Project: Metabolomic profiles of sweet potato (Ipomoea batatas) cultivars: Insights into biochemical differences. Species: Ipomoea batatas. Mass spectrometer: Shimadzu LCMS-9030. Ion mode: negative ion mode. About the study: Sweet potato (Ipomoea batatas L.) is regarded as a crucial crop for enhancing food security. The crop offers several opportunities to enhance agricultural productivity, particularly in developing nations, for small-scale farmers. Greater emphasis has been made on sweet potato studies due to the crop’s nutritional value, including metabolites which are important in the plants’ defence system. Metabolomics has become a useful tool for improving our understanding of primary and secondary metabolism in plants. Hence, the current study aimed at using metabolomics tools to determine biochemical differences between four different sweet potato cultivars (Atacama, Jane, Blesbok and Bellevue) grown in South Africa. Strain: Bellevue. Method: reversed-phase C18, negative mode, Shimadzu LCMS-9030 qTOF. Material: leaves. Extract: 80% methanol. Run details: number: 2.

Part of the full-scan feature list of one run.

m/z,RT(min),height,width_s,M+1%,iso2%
481.4621,7.67,1.0e3,1,-,-
445.4180,7.67,9.6e2,1,-,-
557.2209,7.67,9.6e2,2,-,-
482.3840,7.68,3.2e3,2,-,-
483.8068,7.68,1.7e3,3,-,-
446.1654,7.68,1.4e3,3,-,-
483.1343,7.68,1.0e3,2,-,-
481.5434,7.68,9.5e2,3,-,-
445.8680,7.68,2.2e3,1,-,-
482.0712,7.68,1.0e3,2,-,-
951.4998,7.68,2.4e3,5,50,-
987.5211,7.68,1.6e3,6,53,-
445.9317,7.68,1.3e3,5,-,-
483.7846,7.68,1.1e3,4,-,-
581.4316,7.69,2.2e3,2,-,-
555.2183,7.69,1.8e3,2,-,-
965.5400,7.69,3.5e3,5,64,-
484.3892,7.69,2.4e3,6,-,-
445.6915,7.69,2.1e3,2,-,-
446.0355,7.69,1.7e3,2,-,-
481.4709,7.69,1.4e3,3,-,-
483.7550,7.69,1.3e3,5,-,-
483.7299,7.69,1.2e3,6,-,-
989.5367,7.69,1.2e3,7,59,-
484.7699,7.69,9.9e2,7,46,-
483.5733,7.69,9.9e2,6,59,-
484.5845,7.69,9.6e2,7,-,-
445.3862,7.69,4.1e3,7,-,-
445.5586,7.69,1.3e3,2,-,-
481.3901,7.70,3.1e3,11,-,-
619.2501,7.70,1.1e3,6,-,-
481.7286,7.70,1.0e3,2,-,-
483.6520,7.70,9.6e2,4,-,-
482.7767,7.70,9.6e2,2,-,-
967.5548,7.70,2.9e3,6,48,-
483.9594,7.70,1.3e3,2,-,-
556.1440,7.70,1.3e3,5,-,-
484.7211,7.70,1.2e3,7,-,-
484.9051,7.70,1.1e3,3,-,-
453.2825,7.71,2.5e3,7,30,-
